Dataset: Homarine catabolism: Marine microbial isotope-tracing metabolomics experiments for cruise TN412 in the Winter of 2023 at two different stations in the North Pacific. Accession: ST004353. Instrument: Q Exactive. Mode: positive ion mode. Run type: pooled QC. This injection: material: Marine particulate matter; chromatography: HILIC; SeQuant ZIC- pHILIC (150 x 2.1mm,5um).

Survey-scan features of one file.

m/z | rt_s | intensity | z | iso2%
340.348 | 379 | 5.4e4 | - | -
97.089 | 379 | 5.0e4 | - | -
149.117 | 379 | 4.6e4 | - | -
215.088 | 379 | 4.2e4 | - | -
230.140 | 379 | 3.0e4 | - | -
142.062 | 380 | 3.1e5 | - | -
148.080 | 380 | 1.6e5 | - | -
143.072 | 381 | 1.9e5 | - | -
84.048 | 381 | 5.4e4 | - | -
124.040 | 381 | 3.5e4 | - | -
203.125 | 381 | 7.6e4 | - | -
152.082 | 381 | 5.5e4 | - | -
125.038 | 381 | 4.0e4 | - | -
112.421 | 381 | 4.0e4 | - | -
111.805 | 381 | 3.7e4 | - | -
149.082 | 381 | 3.5e4 | - | -
179.093 | 381 | 3.0e4 | - | -
112.175 | 382 | 4.0e4 | - | -
319.055 | 382 | 3.5e4 | - | -
125.091 | 382 | 3.1e4 | - | -
227.201 | 382 | 3.0e4 | - | -
174.022 | 383 | 3.2e5 | - | -
204.129 | 383 | 2.9e5 | - | -
114.119 | 383 | 1.6e5 | - | -
400.244 | 383 | 1.0e5 | - | -
161.096 | 383 | 8.5e4 | - | -
147.076 | 383 | 6.1e4 | - | -
492.323 | 383 | 5.0e4 | - | -
223.096 | 383 | 4.3e4 | - | -
335.978 | 383 | 3.3e4 | - | -
144.928 | 384 | 8.6e4 | - | -
96.081 | 384 | 8.6e4 | - | -
210.058 | 384 | 6.1e4 | - | -
199.169 | 384 | 5.6e4 | - | -
163.075 | 384 | 4.1e4 | - | -
153.077 | 384 | 3.6e4 | - | -
112.087 | 385 | 2.9e5 | - | -
151.098 | 385 | 1.0e5 | - | -
128.082 | 385 | 8.7e4 | - | -
111.092 | 385 | 8.1e4 | - | -
163.098 | 385 | 3.8e4 | - | -
102.059 | 385 | 3.8e4 | - | -
146.117 | 386 | 3.0e4 | - | -
139.052 | 387 | 9.3e4 | - | -
213.094 | 387 | 4.8e4 | - | -
91.051 | 387 | 4.2e4 | - | -
128.071 | 387 | 3.1e4 | - | -
261.121 | 388 | 1.1e5 | - | -
95.024 | 388 | 1.0e5 | - | -
228.196 | 388 | 9.1e4 | - | -
158.118 | 388 | 6.8e4 | - | -
147.080 | 388 | 4.5e4 | - | -
68.050 | 388 | 3.1e4 | - | -
189.073 | 389 | 6.5e4 | - | -
343.295 | 389 | 5.6e4 | - | -
329.280 | 389 | 5.1e4 | - | -
228.232 | 389 | 4.2e4 | - | -
405.200 | 389 | 3.9e4 | - | -
282.030 | 389 | 3.1e4 | - | -
153.139 | 390 | 3.4e4 | - | -
142.086 | 391 | 9.4e4 | - | -
168.088 | 391 | 6.7e4 | - | -
199.180 | 391 | 3.5e4 | - | -
108.081 | 391 | 3.3e4 | - | -
78.956 | 391 | 3.3e4 | - | -
132.102 | 391 | 3.1e4 | - | -
428.275 | 391 | 4.1e4 | - | -
89.080 | 391 | 3.0e4 | - | -
114.128 | 392 | 3.3e4 | - | -
277.095 | 393 | 4.5e4 | - | -
398.374 | 393 | 4.5e4 | - | -
268.104 | 394 | 2.9e4 | - | -
311.020 | 395 | 8.1e4 | - | -
67.042 | 395 | 2.9e4 | - | -
118.123 | 397 | 2.6e5 | - | -
313.143 | 397 | 4.0e4 | - | -
316.188 | 397 | 3.8e4 | - | -
112.421 | 397 | 3.6e4 | - | -
103.087 | 399 | 2.9e5 | - | -
385.147 | 399 | 4.0e4 | - | -
126.103 | 399 | 3.7e4 | - | -
366.373 | 399 | 3.1e4 | - | -
380.191 | 400 | 7.5e4 | - | -
149.060 | 400 | 3.0e4 | - | -
82.538 | 400 | 2.8e4 | - | -
310.310 | 401 | 3.2e4 | - | -
154.086 | 402 | 3.2e4 | - | -
191.070 | 402 | 3.0e4 | - | -
137.046 | 403 | 9.3e4 | - | -
200.049 | 403 | 3.3e4 | - | -
256.165 | 404 | 7.3e4 | - | -
352.072 | 404 | 3.1e4 | - | -
354.099 | 404 | 2.8e4 | - | -
266.007 | 405 | 3.1e4 | - | -
124.041 | 406 | 5.1e4 | - | -
355.934 | 407 | 3.8e4 | - | -
127.125 | 408 | 3.4e4 | - | -
115.123 | 409 | 5.8e4 | - | -
64.017 | 409 | 3.2e4 | - | -
89.060 | 409 | 3.2e4 | - | -
87.092 | 409 | 3.1e4 | - | -
107.086 | 409 | 3.0e4 | - | -
170.118 | 409 | 3.0e4 | - | -
130.159 | 410 | 2.0e5 | - | -
128.131 | 410 | 1.5e5 | - | -
193.134 | 410 | 9.2e4 | - | -
103.055 | 410 | 6.5e4 | - | -
112.051 | 410 | 6.2e4 | - | -
203.091 | 410 | 4.6e4 | - | -
355.368 | 410 | 3.5e4 | - | -
149.023 | 411 | 3.1e5 | - | -
174.137 | 411 | 2.0e5 | - | -
200.033 | 411 | 6.9e4 | - | -
209.069 | 411 | 5.8e4 | - | -
112.175 | 411 | 3.8e4 | - | -
121.078 | 411 | 3.2e4 | - | -
97.065 | 411 | 3.1e4 | - | -
186.113 | 412 | 7.7e4 | - | -
141.077 | 412 | 4.1e4 | - | -
155.093 | 412 | 3.8e4 | - | -
170.093 | 412 | 3.2e4 | - | -
123.067 | 412 | 3.0e4 | - | -
99.075 | 412 | 3.0e4 | - | -
167.107 | 413 | 3.6e4 | - | -
129.066 | 413 | 3.1e4 | - | -
112.421 | 413 | 2.9e4 | - | -
225.207 | 413 | 1.3e5 | - | -
172.097 | 413 | 4.5e4 | - | -
143.082 | 413 | 3.0e4 | - | -
112.051 | 416 | 6.9e4 | - | -
312.041 | 418 | 1.8e5 | - | -
215.088 | 418 | 2.8e4 | - | -
193.095 | 419 | 1.2e5 | - | -
140.959 | 420 | 5.0e4 | - | -
166.050 | 420 | 3.0e4 | - | -
159.030 | 421 | 3.0e4 | - | -
103.087 | 422 | 2.0e5 | - | -
352.047 | 424 | 5.4e4 | - | -
335.978 | 424 | 3.2e4 | - | -
121.105 | 424 | 3.0e4 | - | -
405.199 | 424 | 2.9e4 | - | -
173.128 | 424 | 3.4e5 | 1 | -
113.110 | 424 | 1.6e5 | - | -
150.027 | 424 | 3.3e4 | - | -
376.033 | 424 | 3.0e4 | - | -
126.066 | 425 | 3.5e5 | - | -
163.098 | 425 | 3.5e5 | - | -
99.067 | 425 | 3.4e5 | - | -
164.093 | 425 | 3.1e5 | - | -
167.093 | 425 | 3.1e5 | - | -
113.071 | 425 | 3.1e5 | - | -
166.098 | 425 | 2.5e5 | - | -
152.082 | 425 | 2.5e5 | - | -
102.067 | 425 | 2.4e5 | - | -
138.066 | 425 | 2.4e5 | - | -
165.077 | 425 | 2.4e5 | - | -
156.077 | 425 | 2.4e5 | - | -
139.098 | 425 | 2.3e5 | - | -
117.066 | 425 | 2.3e5 | - | -
108.056 | 425 | 2.2e5 | - | -
176.093 | 425 | 2.1e5 | - | -
128.082 | 425 | 2.1e5 | - | -
109.076 | 425 | 2.1e5 | - | -
111.092 | 425 | 2.0e5 | - | -
165.114 | 425 | 2.0e5 | - | -
114.066 | 425 | 1.9e5 | - | -
126.103 | 425 | 1.8e5 | - | -
188.093 | 425 | 1.7e5 | - | -
127.087 | 425 | 1.7e5 | - | -
134.071 | 425 | 1.7e5 | - | -
148.087 | 425 | 1.7e5 | - | -
191.093 | 425 | 1.6e5 | - | -
153.077 | 425 | 1.6e5 | - | -
100.051 | 425 | 1.6e5 | - | -
192.123 | 425 | 1.5e5 | - | -
89.071 | 425 | 1.5e5 | - | -
145.097 | 425 | 1.5e5 | - | -
195.088 | 425 | 1.4e5 | - | -
112.051 | 425 | 1.3e5 | - | -
115.087 | 425 | 1.3e5 | - | -
87.092 | 425 | 1.3e5 | - | -
142.097 | 425 | 1.2e5 | - | -
123.056 | 425 | 1.2e5 | - | -
96.056 | 425 | 1.2e5 | - | -
116.082 | 425 | 1.1e5 | - | -
233.113 | 425 | 1.1e5 | - | -
135.067 | 425 | 1.0e5 | - | -
99.092 | 425 | 9.9e4 | - | -
139.087 | 425 | 9.5e4 | - | -
142.061 | 425 | 9.3e4 | - | -
236.113 | 425 | 8.8e4 | - | -
162.077 | 425 | 8.4e4 | - | -
215.103 | 425 | 8.1e4 | - | -
85.040 | 425 | 7.2e4 | - | -
144.069 | 425 | 7.0e4 | - | -
244.118 | 425 | 6.7e4 | - | -
155.081 | 425 | 6.1e4 | - | -
270.147 | 425 | 5.7e4 | - | -
262.143 | 425 | 5.3e4 | - | -
141.102 | 425 | 4.8e4 | - | -
